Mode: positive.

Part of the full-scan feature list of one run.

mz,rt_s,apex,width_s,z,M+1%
637.263,955,8.5e2,5,1,42
773.513,955,8.4e2,6,1,49
808.550,955,4.7e2,6,1,48
284.289,955,3.2e2,7,1,24
723.339,955,3.2e2,5,1,51
755.500,955,2.8e2,5,-,-
611.458,956,2.6e3,5,1,44
813.508,956,1.8e3,6,1,51
669.252,956,2.3e2,5,1,42
633.414,957,2.2e2,5,1,41
600.411,957,6.6e2,5,-,-
601.425,957,5.0e2,4,1,34
181.119,957,2.4e2,6,1,14
617.414,958,5.3e2,5,1,47
937.578,958,5.1e2,15,-,-
599.404,958,3.9e2,5,-,-
623.278,958,2.8e3,6,1,40
591.492,958,4.2e2,13,1,44
615.417,959,2.6e2,2,-,-
817.500,959,8.7e2,4,1,51
932.624,959,4.3e2,14,1,54
310.295,960,2.3e3,6,-,-
311.307,960,9.6e2,7,1,17
938.582,960,3.0e2,14,-,-
622.271,961,6.3e2,10,-,-
811.489,963,1.8e3,5,-,-
609.443,963,1.5e3,5,1,44
806.532,963,6.2e2,5,1,57
627.455,963,5.1e2,5,1,48
789.508,963,4.1e2,5,1,52
827.468,963,3.8e2,4,1,52
805.505,965,2.4e2,4,-,-
800.540,965,2.2e2,5,1,57
843.517,968,1.0e3,5,1,49
838.561,968,7.8e2,5,1,51
336.321,969,4.0e2,6,1,28
780.545,970,2.7e2,9,1,49
147.930,970,3.0e2,70,-,-
149.930,970,2.9e2,71,1,5
101.068,972,5.0e2,57,-,-
629.273,975,3.7e2,5,1,39
1235.555,976,2.3e2,4,1,76
645.250,976,2.2e2,7,-,-
689.277,977,4.2e2,8,-,-
610.342,977,1.4e3,5,-,-
641.289,977,5.7e2,8,-,-
674.286,977,3.1e2,8,1,38
1213.560,978,9.5e3,6,1,74
609.861,978,4.9e3,6,-,-
610.254,978,4.1e3,5,2,120
612.257,978,2.7e3,5,-,-
612.049,978,7.4e2,5,1,7
606.664,978,6.0e2,6,-,-
612.747,978,5.2e2,5,1,15
1212.554,978,3.0e2,6,-,-
608.836,978,1.0e4,5,-,-
610.548,978,8.8e3,7,2,93
609.545,978,8.4e3,7,-,-
606.270,978,7.9e3,7,-,-
608.177,978,4.2e3,5,-,-
672.275,978,2.5e2,8,-,-
609.276,979,1.1e4,5,-,-
607.850,979,1.1e4,7,-,-
606.842,979,1.2e3,4,-,-
646.286,979,2.4e2,6,-,-
607.015,979,9.9e2,4,-,-
667.276,979,2.6e2,8,1,55
712.293,979,2.2e2,7,-,-
648.315,979,2.2e2,6,1,43
610.041,980,8.9e3,5,-,-
673.281,980,8.2e2,8,-,-
638.274,980,5.2e2,9,-,-
639.276,980,2.5e3,8,1,42
655.271,980,1.8e3,9,1,44
623.284,980,1.2e3,8,1,36
622.277,980,6.9e2,9,-,-
671.268,980,3.7e2,10,-,-
694.283,980,2.8e2,7,1,61
637.265,980,2.7e2,13,-,-
651.277,981,1.7e3,8,1,37
657.285,981,5.7e2,8,1,30
621.270,981,5.1e2,11,-,-
608.526,981,2.4e2,4,-,-
608.262,982,1.2e4,4,-,-
607.996,982,7.9e3,4,-,-
931.531,982,5.2e2,6,1,50
585.444,983,1.8e3,5,1,43
605.269,983,1.2e3,5,-,-
926.575,983,7.2e2,6,1,51
149.930,996,3.3e2,35,-,-
147.930,996,3.2e2,36,-,-
345.242,996,3.1e2,8,1,26
391.276,1000,1.7e3,4,1,33
149.022,1000,2.9e2,4,-,-
371.309,1002,7.3e2,5,1,26
738.475,1016,2.3e2,2,1,40
764.524,1016,2.1e3,3,1,49
769.477,1016,4.9e2,3,-,-
785.454,1016,2.6e2,3,-,-
586.448,1017,2.7e3,7,1,24
792.555,1017,4.7e2,6,1,47
855.397,1017,4.0e2,8,1,46
307.221,1017,5.1e2,6,-,-
790.540,1017,3.7e2,6,1,56
567.434,1019,6.2e2,6,1,42
335.253,1019,5.6e2,7,1,26
853.396,1020,3.7e2,8,-,-
339.335,1021,1.5e3,4,-,-
340.348,1021,2.7e2,3,-,-
766.533,1022,2.9e2,5,1,27
770.482,1022,2.5e2,9,1,28
606.280,1023,2.2e2,9,-,-
955.612,1028,4.4e2,21,1,37
101.067,1029,6.4e2,38,-,-
575.609,1029,4.1e2,3,1,37
959.565,1029,2.4e2,15,1,60
557.596,1030,5.1e2,4,1,42
575.604,1031,3.4e2,3,1,45
613.476,1031,1.3e3,16,1,46
954.608,1032,7.7e2,21,-,-
149.929,1035,3.4e2,47,-,-
147.930,1041,3.5e2,47,-,-
771.495,1046,2.3e2,4,1,56
587.459,1046,1.6e3,4,1,44
766.539,1046,1.4e3,4,1,45
613.474,1050,3.2e3,4,1,45
792.556,1050,1.4e3,5,1,51
335.252,1050,5.3e2,4,1,28
881.428,1050,2.9e2,4,1,47
797.512,1050,2.9e2,4,1,53
595.467,1050,2.6e2,4,-,-
820.587,1050,2.3e2,3,1,53
102.125,1055,4.5e2,5,1,11
961.564,1068,2.3e3,2,1,25
754.539,1068,9.7e2,2,1,43
893.477,1068,7.8e2,2,1,53
935.543,1068,6.3e2,3,-,-
954.605,1068,5.8e2,4,-,-
939.586,1068,4.9e2,3,-,-
943.582,1068,4.8e2,2,-,-
959.558,1069,5.1e3,2,-,-
780.544,1069,1.1e3,3,-,-
976.536,1069,1.1e3,3,-,-
758.559,1069,9.7e2,2,1,50
732.553,1069,7.4e2,2,1,50
613.475,1069,7.4e2,4,1,46
1039.504,1069,7.1e2,2,-,-
140.990,1069,6.5e2,3,-,-
1041.503,1069,4.8e2,2,-,-
782.556,1069,4.5e2,2,1,17
966.030,1069,3.4e2,2,2,114
949.479,1069,2.6e2,2,-,-
497.241,1069,1.3e3,3,2,58
143.953,1069,1.2e3,3,-,-
184.979,1069,1.1e3,3,-,-
498.241,1069,8.7e2,3,2,57
115.960,1069,8.1e2,5,-,-
291.883,1069,7.7e2,2,-,-
145.953,1069,7.6e2,3,-,-
250.858,1069,7.2e2,2,-,-
659.354,1069,6.2e2,3,1,44
186.978,1069,6.2e2,3,1,13
293.880,1069,5.9e2,2,-,-
101.965,1069,5.6e2,3,1,13
117.959,1069,5.3e2,4,-,-
142.990,1069,3.8e2,3,-,-
1141.422,1069,3.3e2,2,-,-
1143.426,1069,3.1e2,3,-,-
141.985,1069,2.8e2,2,-,-
133.975,1069,2.8e2,3,-,-
295.878,1069,2.7e2,3,-,-
114.958,1069,2.5e2,5,-,-
372.790,1069,2.2e2,2,-,-
100.505,1070,1.1e3,6,-,-
139.985,1070,5.9e2,5,-,-
138.976,1070,5.2e2,5,-,-
111.016,1070,7.7e2,6,-,-
112.016,1070,4.1e2,5,-,-
101.507,1070,2.7e2,5,-,-
137.964,1070,2.5e2,9,-,-
101.010,1070,2.2e2,5,-,-
182.961,1071,4.8e2,5,1,21
154.966,1071,4.5e2,10,-,-
100.012,1071,2.5e2,6,-,-
125.965,1072,2.4e2,9,-,-
133.929,1073,3.8e2,2,-,-
174.955,1073,3.0e2,3,-,-
172.955,1073,2.6e2,4,-,-
131.931,1074,2.8e2,5,-,-
113.958,1080,9.2e2,29,-,-
182.979,1081,2.6e2,3,-,-
246.858,1082,4.9e2,16,1,11
287.883,1082,3.3e2,19,1,14
258.872,1082,2.2e2,7,-,-
186.958,1099,2.3e2,19,-,-
186.963,1120,2.5e2,23,-,-
186.966,1127,2.3e2,23,-,-
186.967,1156,2.4e2,9,-,-
